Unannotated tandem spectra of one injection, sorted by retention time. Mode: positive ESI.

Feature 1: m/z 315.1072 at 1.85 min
peak_mz, I
70.0121, 4.2
84.0352, 4.4
98.9312, 12.0
104.9913, 24.8
110.0299, 2.8
116.9441, 7.1
134.9622, 5.1
144.0501, 3.4
149.0253, 100.0
150.0289, 6.8
176.9591, 9.3
194.9709, 3.1
208.9443, 2.9
271.0246, 2.8
292.9676, 6.8

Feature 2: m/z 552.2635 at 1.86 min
peak_mz, I
70.0144, 10.4
83.9965, 13.2
86.0496, 17.9
102.0101, 6.2
110.0293, 5.3
127.0484, 15.1
129.0272, 11.0
130.0119, 16.8
136.0386, 99.5
147.0415, 31.5
155.0482, 13.7
167.0496, 6.9
189.0548, 7.1
212.0836, 6.4
215.1122, 9.9
223.0478, 10.3
226.0596, 5.7
240.0765, 14.7
241.0621, 74.1
242.0597, 10.4
243.1139, 9.4
244.1089, 11.6
249.1380, 100.0
250.1441, 13.8
254.1319, 7.8
258.0876, 70.0
259.0930, 10.8
276.0999, 29.9
277.1357, 57.9
278.1378, 10.7
377.1422, 6.6
389.1926, 9.0
406.1924, 15.5
412.1633, 5.5
448.2220, 6.3
549.2595, 5.8

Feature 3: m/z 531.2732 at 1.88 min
peak_mz, I
70.0133, 6.1
86.0127, 16.2
86.0487, 6.8
102.0152, 4.7
115.0443, 5.2
125.0317, 4.4
143.0456, 28.3
143.0830, 16.3
155.0458, 12.5
159.0429, 17.9
171.0456, 68.6
172.0510, 8.5
173.0607, 20.5
189.0578, 10.5
191.0741, 23.8
198.0974, 5.2
201.0873, 5.3
215.1135, 6.5
226.0924, 8.1
228.0778, 4.6
230.0890, 38.3
244.0675, 5.2
244.1103, 11.5
248.1042, 16.5
254.0901, 6.5
272.1059, 45.2
273.1063, 5.2
284.1411, 6.1
297.1406, 4.3
343.1472, 61.6
344.1476, 8.6
361.1588, 100.0
362.1633, 12.9
363.1619, 4.6
468.1660, 5.7
528.2715, 7.4

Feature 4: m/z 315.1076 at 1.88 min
peak_mz, I
83.9956, 4.4
98.9307, 16.1
104.9906, 27.1
110.0277, 3.9
116.9461, 8.2
130.0277, 5.4
149.0253, 100.0
150.0294, 10.7
151.0349, 3.6
156.0427, 6.4
194.9737, 8.8
212.9847, 5.3
217.0491, 3.9
250.9534, 4.7
256.9410, 3.4
274.9569, 9.8
292.9716, 16.4

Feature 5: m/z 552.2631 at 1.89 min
peak_mz, I
70.0128, 8.4
83.9964, 12.6
86.0484, 6.8
120.0408, 5.4
127.0456, 7.4
129.0263, 8.6
130.0124, 22.9
136.0376, 100.0
137.0404, 17.8
147.0403, 29.4
155.0500, 10.2
173.0609, 6.3
189.0578, 18.0
213.0601, 7.5
215.1126, 6.7
223.0476, 9.3
227.0792, 4.7
235.0703, 5.2
240.0757, 8.0
241.0601, 31.4
242.0610, 5.2
243.1096, 9.3
244.1152, 4.5
249.1375, 64.0
250.1435, 15.4
254.1304, 4.7
258.0888, 47.3
259.0908, 13.3
276.1007, 18.5
277.1366, 19.6
283.0871, 4.7
284.1044, 6.3
381.1641, 4.9
389.1958, 11.2
482.2179, 5.9
552.2620, 7.0

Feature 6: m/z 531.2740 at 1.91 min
peak_mz, I
86.0119, 13.7
86.0490, 8.7
102.0092, 3.1
129.0658, 3.4
136.0374, 4.3
143.0451, 15.9
143.0833, 13.5
144.0471, 3.4
155.0524, 4.8
157.0660, 3.8
159.0432, 13.2
171.0443, 49.6
171.0821, 5.0
172.0500, 6.1
173.0606, 20.5
187.0473, 2.9
189.0614, 13.3
191.0744, 32.9
192.0782, 4.9
228.0733, 5.2
230.0901, 24.8
244.1067, 7.1
248.1002, 7.4
254.0932, 9.7
272.1052, 35.4
273.1095, 6.7
290.1186, 5.5
315.1449, 4.7
315.2033, 3.5
343.1494, 53.3
344.1489, 7.8
361.1599, 100.0
362.1615, 16.8
363.1602, 2.9
468.1720, 3.6
528.2795, 3.0

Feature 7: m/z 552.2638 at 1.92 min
peak_mz, I
83.9962, 15.3
86.0484, 12.5
101.0264, 5.9
127.0473, 10.4
129.0284, 6.8
130.0115, 29.3
136.0381, 100.0
137.0406, 5.6
147.0403, 35.5
148.0472, 5.6
155.0471, 17.9
169.1034, 7.2
171.0462, 5.8
189.0591, 9.5
212.0766, 6.7
215.1133, 13.7
223.0457, 8.1
240.0765, 10.8
241.0602, 37.0
242.0616, 6.3
243.1100, 7.8
244.1111, 5.4
249.1389, 70.1
250.1424, 11.9
258.0889, 64.0
259.0867, 11.8
276.0977, 16.1
277.1365, 31.1
278.1368, 7.4
318.1260, 5.6
378.1995, 5.0
389.1974, 5.9
406.1860, 14.6
482.2154, 9.4
509.2250, 6.2
552.2669, 6.8

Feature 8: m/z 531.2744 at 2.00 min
peak_mz, I
70.0133, 3.3
74.0089, 3.9
86.0129, 12.8
86.0489, 5.1
127.0490, 2.6
136.0401, 3.8
143.0462, 22.5
143.0823, 19.6
155.0505, 2.7
159.0428, 15.8
171.0459, 62.1
171.0813, 3.2
172.0482, 7.5
173.0612, 23.4
183.0834, 2.9
189.0588, 8.0
191.0748, 28.1
212.0748, 3.4
226.0986, 3.5
228.0735, 6.8
230.0900, 27.6
231.0939, 4.7
244.1071, 7.9
248.1027, 19.5
254.0927, 7.5
272.1052, 54.7
273.1086, 9.3
290.1150, 5.2
325.1388, 5.0
329.1333, 3.8
343.1482, 48.9
344.1519, 8.6
361.1606, 100.0
362.1639, 13.5
363.1682, 3.4
442.2249, 3.2

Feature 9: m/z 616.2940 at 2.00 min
peak_mz, I
86.0125, 6.3
86.0493, 12.3
125.9535, 11.0
143.0449, 12.1
155.0479, 6.5
169.1008, 6.5
171.0455, 80.7
173.0239, 26.4
188.0726, 7.6
203.1117, 15.3
242.0926, 15.1
244.0701, 7.2
256.1422, 19.1
284.1432, 47.8
286.0788, 6.6
289.9240, 7.6
318.1142, 26.2
327.1852, 10.3
351.9489, 9.9
373.1966, 100.0
374.2007, 24.7
386.1530, 9.2
393.9589, 19.4
413.9566, 7.0
414.1509, 12.5
415.9644, 6.2
439.1591, 6.3
455.9740, 12.2
475.9852, 13.8
477.9787, 22.7
499.2407, 12.9
500.2478, 6.8
527.2426, 15.3
540.0020, 57.1
558.0199, 27.9
616.2884, 7.6

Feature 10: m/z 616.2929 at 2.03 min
peak_mz, I
86.0117, 13.9
86.0494, 19.6
143.0476, 11.4
143.0834, 8.4
171.0445, 76.8
171.0831, 13.3
172.0505, 7.2
173.0251, 20.0
188.0751, 10.0
189.0591, 6.4
203.1132, 16.9
242.0909, 8.1
244.0715, 6.5
256.1455, 21.0
284.1420, 45.1
285.1491, 10.0
286.0825, 6.5
318.1162, 29.6
319.1167, 6.0
331.9407, 7.9
343.1075, 7.0
351.9492, 6.2
357.1304, 7.5
373.1972, 100.0
374.2005, 17.1
393.9604, 12.3
413.9684, 7.9
414.1546, 23.2
475.9877, 10.8
477.9866, 13.6
499.2434, 11.2
527.2389, 13.7
528.2487, 6.0
540.0019, 33.2
558.0123, 13.8
616.3002, 8.7

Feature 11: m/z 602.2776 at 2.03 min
peak_mz, I
86.0137, 9.4
86.0486, 6.5
129.0642, 3.9
143.0446, 16.6
145.0283, 4.0
148.0260, 7.3
159.0448, 3.6
171.0449, 60.9
171.0846, 3.6
172.0522, 3.9
173.0621, 6.3
187.0415, 11.2
187.0771, 6.2
189.0567, 10.3
191.0376, 18.6
205.0563, 7.3
214.0928, 7.4
229.0898, 3.5
242.0903, 36.4
243.0970, 7.4
244.0755, 5.0
260.1048, 4.2
262.0822, 8.9
299.1207, 9.0
300.1046, 5.5
318.1136, 59.5
319.1137, 12.0
357.1288, 22.6
384.2121, 8.2
389.1471, 4.4
412.2073, 7.2
414.1525, 5.1
417.1730, 3.6
432.1638, 100.0
433.1679, 18.2
600.2961, 4.0

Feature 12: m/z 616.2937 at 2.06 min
peak_mz, I
86.0122, 8.9
86.0495, 10.0
143.0455, 16.4
143.0809, 6.5
145.0246, 5.4
171.0456, 80.1
171.0806, 6.8
172.0476, 5.7
173.0246, 17.2
188.0757, 10.6
189.0581, 8.2
203.1140, 13.2
242.0924, 5.6
244.0685, 8.1
247.0919, 7.3
256.1445, 38.5
284.1418, 48.9
285.1475, 6.6
318.1151, 20.3
355.1858, 6.8
357.1238, 6.2
373.1965, 100.0
374.2023, 20.7
386.1587, 6.6
393.9596, 7.8
396.1401, 6.4
414.1552, 13.8
444.2386, 7.8
455.9783, 9.5
477.9841, 10.5
499.2480, 11.5
527.2446, 16.0
528.2485, 5.7
540.0040, 24.6
558.0123, 9.4
616.2917, 8.9

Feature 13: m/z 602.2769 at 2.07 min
peak_mz, I
86.0122, 28.2
86.0482, 9.0
143.0453, 23.3
143.0817, 12.9
159.0427, 16.6
171.0456, 63.6
173.0220, 5.5
173.0604, 9.3
187.0426, 15.0
187.0804, 6.9
189.0582, 12.3
191.0383, 25.9
199.0426, 8.2
205.0547, 8.9
242.0930, 42.1
243.0951, 16.9
260.1088, 6.4
262.0856, 11.7
272.1024, 8.9
284.1426, 6.8
286.0883, 6.1
300.1080, 10.0
318.1143, 100.0
319.1153, 15.1
320.1159, 5.6
326.1200, 5.8
357.1289, 41.6
358.1318, 13.0
384.2137, 9.2
417.1852, 10.5
432.1637, 91.7
433.1637, 22.1
453.1576, 6.0
527.2646, 6.7
584.2385, 5.5
602.2852, 6.5

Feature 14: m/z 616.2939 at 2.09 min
peak_mz, I
86.0118, 7.5
86.0488, 11.0
143.0472, 10.9
145.0261, 6.5
171.0451, 68.7
171.0815, 10.4
172.0474, 4.6
173.0248, 18.6
188.0728, 4.9
189.0600, 5.3
203.1123, 12.7
242.0912, 5.1
244.0707, 6.1
247.0874, 13.2
256.1448, 32.5
284.1425, 39.8
285.1465, 7.8
302.1540, 5.6
312.1379, 5.4
318.1158, 17.5
327.1910, 5.7
355.1836, 4.7
357.1283, 4.4
373.1971, 100.0
374.2009, 24.4
386.1597, 4.6
414.1534, 16.5
415.1609, 5.4
477.9815, 6.4
499.2437, 11.1
500.2517, 4.2
527.2421, 16.1
528.2496, 4.7
540.0082, 10.6
558.0178, 4.9
616.2941, 8.6

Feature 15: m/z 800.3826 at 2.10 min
peak_mz, I
70.0133, 9.0
127.0462, 14.4
155.0477, 30.0
226.0930, 12.6
242.1300, 9.8
254.0909, 7.7
268.1111, 12.8
300.1024, 9.4
325.1360, 8.1
339.1869, 8.3
375.1390, 9.0
397.1658, 12.2
401.1618, 8.7
424.2149, 7.7
452.2435, 6.3
454.1872, 19.5
456.1969, 7.3
462.1769, 11.6
509.2722, 8.6
541.2271, 12.4
545.2186, 13.5
559.2322, 100.0
560.2391, 25.4
561.2366, 6.4
616.2580, 61.4
617.2667, 18.1
638.3113, 27.5
640.3130, 6.4
642.2729, 69.2
643.2750, 26.9
699.2933, 15.0
725.3553, 7.8
726.3360, 6.4
782.3741, 9.0
798.3669, 55.5
800.3849, 92.3

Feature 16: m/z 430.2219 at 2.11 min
peak_mz, I
70.0131, 7.5
86.0118, 43.4
86.0492, 10.7
102.0101, 5.6
110.0286, 5.4
120.0408, 3.9
127.0484, 10.2
128.0319, 3.8
129.0631, 11.3
143.0451, 28.1
143.0820, 24.2
144.0474, 4.2
147.0414, 7.1
153.0661, 6.7
155.0488, 5.2
157.0596, 4.3
169.1013, 7.2
171.0444, 31.4
171.0829, 9.2
173.0929, 4.2
185.0605, 5.0
186.9937, 4.7
189.0574, 5.8
199.0813, 8.4
215.1155, 4.0
240.1115, 4.2
242.0916, 7.7
245.0941, 13.7
260.1035, 100.0
261.1121, 16.3
268.1044, 6.0
272.0768, 4.0
301.0398, 4.0
339.1098, 4.5
345.1168, 6.7
409.0981, 3.9

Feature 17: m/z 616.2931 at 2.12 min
peak_mz, I
86.0129, 7.8
86.0490, 11.3
143.0455, 10.1
143.0818, 4.4
171.0453, 66.2
171.0811, 7.9
172.0470, 4.6
173.0252, 15.1
188.0749, 8.6
189.0584, 6.1
203.1122, 13.7
240.1121, 4.5
244.0701, 7.1
247.0892, 12.8
256.1444, 27.6
257.1476, 4.7
260.1396, 6.1
284.1426, 40.6
285.1457, 7.4
286.0863, 4.4
318.1136, 11.2
327.1867, 7.6
355.1844, 5.2
357.1307, 4.5
373.1974, 100.0
374.1998, 21.1
386.1582, 5.4
396.1395, 4.7
414.1545, 14.2
477.9837, 4.1
499.2471, 11.1
527.2410, 16.2
528.2454, 4.5
540.0026, 11.3
558.0168, 4.2
616.2936, 6.2

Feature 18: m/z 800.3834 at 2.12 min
peak_mz, I
127.0473, 13.9
155.0478, 27.4
171.0443, 7.8
226.0935, 7.3
242.1290, 10.9
254.0918, 6.1
268.1086, 12.9
311.1924, 10.5
325.1364, 9.7
339.1884, 14.0
375.1400, 10.6
397.1618, 12.0
401.1602, 8.2
444.1593, 6.5
452.2428, 6.2
454.1886, 20.6
455.1864, 6.1
462.1731, 15.1
509.2699, 6.6
541.2244, 8.1
545.2184, 15.1
559.2330, 97.0
560.2352, 22.6
561.2388, 8.9
598.2493, 6.0
616.2589, 66.8
617.2632, 20.5
638.3122, 20.5
642.2722, 58.3
643.2804, 24.2
687.2970, 9.1
699.3071, 6.5
725.3523, 6.8
782.3760, 6.9
798.3668, 42.1
800.3834, 100.0

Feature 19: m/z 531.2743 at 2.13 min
peak_mz, I
70.0131, 12.5
86.0127, 22.9
102.0100, 10.0
127.0488, 18.3
131.0452, 9.8
141.0657, 12.0
143.0464, 28.5
143.0817, 21.5
144.0846, 7.6
155.0481, 51.2
159.0426, 21.6
171.0451, 78.7
171.0812, 11.2
172.0485, 7.6
172.0776, 6.9
173.0609, 32.5
187.0408, 7.6
189.0588, 13.6
191.0725, 22.4
198.0962, 7.1
201.0971, 29.3
226.0951, 18.5
228.0750, 10.9
229.0947, 6.5
230.0909, 22.6
244.1085, 44.3
248.1014, 11.8
254.0930, 9.1
272.1063, 53.8
273.1082, 10.0
301.1344, 31.0
343.1488, 58.5
344.1517, 14.9
361.1597, 100.0
362.1630, 19.2
414.2231, 8.4

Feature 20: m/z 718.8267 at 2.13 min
peak_mz, I
101.0232, 11.6
171.0450, 22.7
189.0575, 13.5
229.0939, 14.9
244.0718, 13.0
244.1078, 63.1
245.1103, 18.1
268.1107, 16.5
318.1140, 11.5
414.1871, 30.8
430.2213, 20.3
432.1617, 13.9
438.1903, 13.6
448.1925, 22.0
448.6920, 17.8
511.2500, 72.7
512.2311, 16.2
512.7230, 10.8
533.2258, 18.6
533.7330, 13.5
583.2522, 11.9
617.2795, 20.1
618.2792, 11.9
622.0244, 14.5
628.2648, 18.1
645.7994, 10.9
646.2985, 11.7
654.7961, 100.0
655.2972, 51.4
655.8027, 12.8
656.2971, 13.1
681.3198, 65.9
682.3198, 14.9
715.3383, 13.9
717.2612, 18.6
718.8270, 55.2

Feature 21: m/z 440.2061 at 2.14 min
peak_mz, I
70.0124, 39.0
83.9963, 5.7
84.0323, 6.1
86.0114, 5.4
86.0490, 14.7
102.0106, 7.1
116.0266, 5.1
120.0364, 5.8
127.0517, 12.7
136.0402, 12.4
141.0297, 5.9
141.0665, 4.8
143.0466, 10.2
155.0495, 7.9
156.0444, 7.0
169.0282, 11.5
169.1014, 100.0
180.0825, 5.1
183.0487, 12.1
187.0823, 5.5
197.1016, 10.9
213.0951, 16.7
214.1005, 5.9
227.0820, 5.3
231.0804, 8.7
238.0957, 19.5
242.0860, 5.6
266.0943, 59.9
267.1010, 9.3
268.0959, 5.9
272.1423, 28.3
323.1593, 4.8
325.0557, 4.9
337.1732, 50.0
338.1732, 8.4
438.1817, 5.9

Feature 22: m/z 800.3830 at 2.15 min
peak_mz, I
127.0476, 15.4
155.0480, 28.0
226.0969, 5.9
242.1267, 13.6
254.0941, 4.8
268.1077, 9.1
268.1479, 5.2
300.1025, 10.8
311.1922, 6.5
325.1384, 5.3
339.1890, 10.3
397.1608, 7.9
401.1552, 5.1
444.1659, 6.2
454.1856, 15.3
462.1772, 19.5
509.2687, 5.6
523.2144, 4.4
541.2227, 6.0
545.2146, 8.7
559.2331, 100.0
560.2391, 24.0
610.3181, 4.9
616.2561, 53.4
617.2590, 13.7
638.3141, 18.3
639.3165, 7.5
642.2731, 25.0
643.2753, 10.7
687.2977, 7.2
697.2830, 4.9
699.2946, 5.5
725.3535, 6.5
782.3713, 8.1
798.3678, 22.1
800.3835, 82.2

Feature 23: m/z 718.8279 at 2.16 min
peak_mz, I
70.0137, 14.0
86.0127, 15.8
129.0257, 14.2
155.0443, 14.7
169.0644, 13.3
171.0446, 21.8
189.0596, 14.6
228.1082, 11.8
229.0956, 16.8
244.0682, 13.0
244.1076, 96.2
245.1056, 13.3
268.1089, 11.2
286.1235, 12.7
318.1134, 15.1
414.1882, 46.0
415.1932, 17.8
430.2173, 23.7
438.1958, 18.9
448.1945, 31.5
448.6924, 13.3
476.7087, 12.0
511.2477, 73.6
512.2443, 30.8
533.2289, 23.9
533.7307, 20.4
617.2828, 13.4
617.7766, 13.1
628.2768, 23.9
654.7979, 100.0
655.2997, 79.8
655.7977, 27.8
681.3209, 85.8
682.3206, 25.0
710.3213, 14.4
718.8269, 84.6

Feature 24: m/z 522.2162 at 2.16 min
peak_mz, I
83.9954, 2.6
84.0323, 2.1
86.0129, 21.2
110.0269, 2.1
120.0412, 20.6
129.0613, 3.8
143.0452, 20.2
148.0265, 5.8
155.0459, 3.7
170.0097, 2.0
171.0463, 30.5
172.0542, 4.4
177.0714, 13.4
187.0442, 3.5
187.0793, 3.1
189.0587, 2.5
205.0546, 15.2
242.0910, 2.2
245.0729, 2.1
245.0998, 2.6
261.1101, 2.2
272.1061, 2.7
300.1034, 6.8
318.1137, 100.0
319.1164, 11.8
320.1157, 5.6
420.1395, 2.0
519.2138, 9.4
520.2201, 3.1

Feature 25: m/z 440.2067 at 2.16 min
peak_mz, I
70.0135, 31.6
86.0481, 6.8
100.0295, 6.2
103.0146, 4.8
116.0297, 5.9
129.0637, 5.5
132.0131, 6.7
139.0123, 5.6
141.0298, 8.9
147.0446, 7.1
155.0481, 4.4
156.0448, 6.3
169.0252, 8.6
169.0680, 5.8
169.1023, 100.0
170.1053, 5.8
171.0444, 7.1
183.0489, 8.4
197.1005, 7.8
213.0642, 6.6
213.0981, 8.6
215.1179, 6.1
224.0864, 4.4
226.1335, 8.7
227.0823, 7.7
231.0744, 9.4
238.0953, 10.4
254.1264, 4.3
266.0937, 91.3
267.0995, 5.8
269.0847, 5.5
272.1409, 16.2
296.1044, 4.7
337.1398, 5.7
337.1728, 30.6
338.1840, 11.2

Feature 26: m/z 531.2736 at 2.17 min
peak_mz, I
70.0127, 19.2
86.0119, 11.5
102.0127, 9.8
127.0476, 33.0
129.0635, 8.0
131.0436, 8.0
141.0661, 16.3
143.0460, 18.7
143.0809, 19.6
155.0482, 98.2
156.0515, 9.3
159.0438, 17.8
169.0650, 29.3
171.0451, 48.2
173.0599, 12.0
187.0427, 9.9
189.0573, 9.7
191.0756, 20.0
198.0967, 14.7
201.0969, 55.3
226.0947, 53.2
227.0920, 8.9
229.0938, 16.0
230.0922, 17.6
244.1070, 68.6
245.1071, 8.9
272.1048, 33.2
273.1082, 10.7
283.1232, 8.6
296.1412, 10.3
301.1339, 58.9
302.1363, 10.8
343.1468, 56.5
361.1609, 100.0
362.1609, 19.2
424.2089, 8.7

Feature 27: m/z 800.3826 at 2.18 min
peak_mz, I
70.0128, 6.5
86.0488, 6.9
127.0480, 16.7
155.0472, 29.4
226.0945, 6.7
242.1277, 15.4
254.0931, 6.0
268.1084, 11.9
300.1021, 8.9
311.1916, 6.2
325.1365, 7.2
339.1884, 8.7
397.1628, 8.2
401.1557, 5.1
454.1857, 20.7
462.1761, 21.2
463.1797, 5.4
525.2297, 6.9
541.2225, 9.1
542.2267, 5.0
545.2156, 5.8
559.2338, 97.7
560.2365, 27.1
598.2460, 4.8
610.3206, 4.7
616.2565, 70.8
617.2596, 23.1
618.2656, 6.4
638.3149, 19.2
639.3165, 10.0
642.2740, 17.8
643.2755, 5.4
687.2963, 5.9
725.3519, 7.8
798.3691, 18.0
800.3833, 100.0

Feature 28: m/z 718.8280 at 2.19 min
peak_mz, I
86.0122, 10.2
101.0267, 10.0
129.0270, 9.8
155.0477, 9.4
169.0649, 13.5
171.0439, 18.5
189.0580, 11.9
244.1071, 76.8
245.1068, 10.6
414.1891, 60.4
415.1910, 12.6
448.1889, 20.6
448.6936, 12.8
476.6998, 10.3
511.2481, 64.8
512.2277, 19.5
512.7259, 12.1
533.2327, 26.5
533.7347, 11.6
568.2667, 13.3
568.7505, 11.1
569.2504, 11.4
581.7532, 9.7
597.7590, 9.9
617.2798, 17.2
617.7796, 13.0
628.2729, 19.8
645.7935, 11.5
646.2928, 11.2
654.7945, 100.0
655.2972, 72.6
655.8009, 27.2
681.3214, 68.1
682.3248, 18.1
717.2629, 10.0
718.8265, 60.8

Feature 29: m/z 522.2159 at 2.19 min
peak_mz, I
70.0134, 2.7
86.0128, 25.1
120.0408, 19.7
143.0449, 22.1
148.0241, 8.2
171.0457, 37.7
172.0468, 2.1
173.0269, 2.1
177.0717, 18.1
187.0424, 3.8
189.0564, 4.3
205.0559, 17.8
244.1061, 2.9
300.1025, 7.0
318.1143, 100.0
319.1168, 15.6
420.1390, 2.8
519.2131, 3.6

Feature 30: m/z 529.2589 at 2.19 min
peak_mz, I
70.0135, 24.9
86.0126, 24.5
86.0495, 15.4
127.0476, 54.5
141.0317, 12.6
141.0673, 17.6
143.0441, 31.6
143.0818, 27.4
147.0423, 10.4
155.0478, 99.5
156.0524, 8.5
159.0440, 17.9
169.0660, 37.4
171.0456, 71.9
173.0599, 15.9
187.0787, 9.5
189.0580, 31.9
191.0750, 27.1
201.0967, 50.7
215.0781, 8.5
226.0942, 76.5
228.0737, 8.6
229.0950, 21.7
230.0903, 27.1
244.1082, 100.0
245.1073, 12.5
272.1052, 33.3
284.1052, 13.3
301.1339, 67.6
302.1341, 11.4
341.1360, 11.0
343.1490, 43.9
361.1592, 73.9
362.1614, 12.0
383.1794, 9.9
424.2090, 9.7

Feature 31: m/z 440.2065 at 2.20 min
peak_mz, I
70.0131, 34.6
84.0323, 15.6
116.0299, 7.2
120.0401, 7.0
127.0473, 11.9
129.0620, 10.7
136.0390, 9.9
141.0315, 11.4
143.0829, 6.9
155.0108, 6.6
155.0455, 13.2
169.0291, 10.3
169.0679, 7.8
169.1021, 100.0
170.1046, 8.9
171.0476, 8.7
180.0504, 5.9
183.0479, 15.1
183.0870, 7.8
189.0583, 6.6
192.0482, 6.7
197.1002, 7.3
213.0396, 6.4
213.0988, 13.0
214.9900, 8.1
231.0745, 7.4
238.0932, 6.7
245.0520, 5.2
265.0222, 5.5
266.0936, 57.2
267.0961, 20.0
268.0933, 5.8
272.1442, 16.1
314.1031, 6.1
337.1731, 29.4
345.1245, 5.7

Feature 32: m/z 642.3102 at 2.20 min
peak_mz, I
70.0130, 28.8
127.0487, 28.6
155.0494, 49.5
169.1018, 70.2
170.1055, 17.8
171.0444, 16.7
187.0771, 25.3
189.0601, 21.6
197.1013, 20.6
217.0927, 100.0
224.0799, 13.8
244.1042, 15.1
252.0758, 21.6
254.1250, 17.6
256.1068, 31.1
266.0948, 13.9
270.0892, 40.9
274.1235, 39.2
286.1287, 13.1
318.1153, 15.6
323.1527, 18.5
341.1714, 40.0
357.1608, 13.6
369.1640, 32.0
398.1918, 44.8
408.1758, 15.5
426.1910, 45.8
456.2001, 15.3
470.2547, 25.5
471.2594, 14.9
510.1544, 18.4
573.2209, 24.3
639.2097, 31.8
639.2629, 14.5
640.2128, 16.3
642.3102, 51.4

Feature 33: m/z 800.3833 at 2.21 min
peak_mz, I
86.0497, 5.8
127.0480, 16.3
155.0475, 23.8
226.0947, 5.0
242.1265, 16.0
254.0925, 6.0
268.1090, 9.0
268.1460, 4.6
288.1017, 4.4
300.1027, 7.9
325.1363, 9.8
339.1885, 9.8
345.1262, 5.1
397.1633, 10.9
401.1567, 6.5
454.1859, 19.5
455.1879, 5.4
462.1762, 22.2
509.2668, 5.2
541.2242, 9.3
559.2341, 100.0
560.2361, 24.3
561.2381, 5.3
570.2513, 4.5
616.2584, 71.1
617.2611, 20.9
618.2669, 4.5
638.3153, 22.0
639.3177, 5.8
642.2765, 7.3
687.2971, 6.6
697.2835, 5.7
725.3465, 6.3
782.3757, 5.5
798.3665, 10.5
800.3835, 95.4

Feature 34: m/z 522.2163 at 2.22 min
peak_mz, I
86.0123, 20.3
120.0408, 16.2
143.0458, 21.6
148.0260, 4.6
171.0446, 34.0
172.0466, 2.2
177.0718, 16.2
178.0771, 2.3
187.0425, 3.2
189.0582, 3.1
205.0560, 21.5
244.1091, 3.1
272.1063, 2.2
300.1017, 3.2
318.1145, 100.0
319.1181, 14.5
519.2099, 2.2

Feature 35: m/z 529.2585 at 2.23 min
peak_mz, I
70.0136, 15.3
86.0122, 21.4
86.0490, 14.8
110.0280, 14.9
127.0479, 38.9
129.0639, 16.8
141.0674, 14.5
143.0443, 26.9
143.0817, 17.0
155.0469, 85.4
156.0640, 9.3
159.0468, 17.4
169.0668, 20.0
171.0450, 56.9
173.0619, 22.8
187.0434, 12.0
187.0766, 8.0
189.0578, 24.7
191.0750, 16.9
200.1104, 8.1
201.0957, 44.4
202.0978, 7.6
226.0954, 36.5
228.0738, 8.7
229.0952, 13.2
230.0912, 26.1
242.0898, 8.0
244.1074, 100.0
245.1059, 13.4
254.0938, 10.6
272.1050, 33.3
286.1250, 8.3
301.1337, 45.2
318.1212, 7.5
343.1471, 33.6
361.1599, 77.6

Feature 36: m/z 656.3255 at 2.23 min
peak_mz, I
70.0130, 7.1
86.0122, 12.3
86.0484, 12.2
127.0475, 32.2
128.0500, 7.3
129.0627, 7.3
143.0444, 7.0
155.0475, 44.3
156.0513, 8.3
171.0449, 23.6
173.0612, 6.2
175.0838, 5.8
185.0997, 10.3
189.0579, 8.3
226.0949, 12.9
242.1281, 15.8
254.0951, 6.9
260.1035, 5.6
268.1096, 16.3
288.0988, 5.1
300.1027, 5.6
311.1916, 7.2
318.1129, 61.2
319.1139, 7.3
339.1877, 17.5
357.1606, 6.1
414.1871, 4.8
415.1752, 100.0
416.1752, 21.2
417.1777, 6.0
454.1892, 5.9
472.1982, 60.2
473.2030, 17.8
543.2324, 9.3
654.2598, 4.6
656.3306, 39.5

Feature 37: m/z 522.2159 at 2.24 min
peak_mz, I
86.0124, 24.1
120.0404, 16.5
143.0456, 22.0
144.0488, 2.1
148.0253, 5.7
171.0453, 33.5
172.0483, 3.6
177.0719, 17.7
178.0747, 2.8
187.0419, 2.8
189.0585, 3.7
205.0556, 19.9
300.1036, 3.8
318.1148, 100.0
319.1173, 14.2
320.1198, 2.1

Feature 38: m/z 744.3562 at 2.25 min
peak_mz, I
143.0457, 3.1
155.0481, 2.7
171.0457, 20.7
171.0809, 3.5
173.0252, 3.3
188.0756, 2.9
189.0604, 3.0
190.0542, 3.3
203.1129, 7.0
242.0865, 2.7
244.0703, 4.6
256.1454, 11.4
260.1409, 3.9
284.1422, 24.8
285.1451, 2.8
299.1161, 2.9
301.0967, 5.8
318.1138, 3.1
327.1142, 3.4
327.1898, 3.1
344.1439, 8.6
355.1841, 2.6
372.1404, 7.6
373.1972, 100.0
374.2004, 16.6
375.1999, 2.7
414.1559, 3.3
440.2029, 3.0
444.2390, 5.6
485.1948, 2.6
527.2493, 3.7
542.2153, 3.7
627.3106, 4.9
655.3058, 13.9
656.3128, 4.6
744.3570, 29.3

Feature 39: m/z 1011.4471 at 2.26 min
peak_mz, I
226.0947, 1.9
244.1072, 8.1
285.1416, 2.4
286.1260, 2.0
318.1128, 8.2
339.1556, 2.2
357.1279, 2.0
373.1583, 2.3
396.1871, 1.9
454.1864, 6.3
467.2194, 10.3
468.2200, 1.9
543.2081, 2.4
544.2040, 2.5
545.2147, 7.3
582.2482, 7.8
639.2769, 4.2
640.2698, 9.3
641.2565, 3.4
697.2780, 2.0
750.3154, 5.7
751.3141, 2.0
768.3198, 33.6
769.3204, 16.2
770.3266, 7.1
786.3273, 6.3
787.3335, 2.5
865.3687, 1.9
866.3896, 1.8
883.3866, 29.4
884.3875, 13.1
885.3987, 3.8
922.3931, 2.3
940.4037, 1.9
993.4261, 3.9
1011.4474, 100.0

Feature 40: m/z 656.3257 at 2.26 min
peak_mz, I
86.0109, 7.5
86.0491, 9.6
102.0113, 8.9
127.0477, 40.1
155.0475, 56.1
171.0456, 17.0
187.0435, 7.2
187.0821, 7.8
189.0588, 23.8
212.0788, 6.2
226.0946, 8.0
242.0880, 6.3
242.1270, 10.6
243.0821, 6.5
244.1075, 6.2
254.0952, 8.9
260.1078, 9.8
268.1112, 15.6
286.1196, 14.3
300.1012, 14.2
318.1138, 72.7
319.1175, 8.4
325.1379, 10.0
339.1942, 8.4
357.1674, 7.5
359.1797, 10.1
373.1637, 8.3
384.2122, 6.1
397.1664, 9.6
415.1743, 100.0
416.1731, 17.1
472.1985, 43.5
473.2007, 10.8
638.3148, 6.1
653.2317, 6.9
656.3258, 38.9

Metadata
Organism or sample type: Paenibacillus peoriae
Mass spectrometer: impact HD
Preparation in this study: Culture extracts by C18 SPE, resuspended in 80% methanol with amitriptyline standard; UltiMate 3000 UPLC, Kinetex C18 column (50x2.1 mm), Maxis Q-TOF, ESI positive, 5-100% acetonitrile gradient.
Extract: water
Setting: growth temperature 30 C
Medium: DSMZ medium 514
Strain: DSM 8320
Project: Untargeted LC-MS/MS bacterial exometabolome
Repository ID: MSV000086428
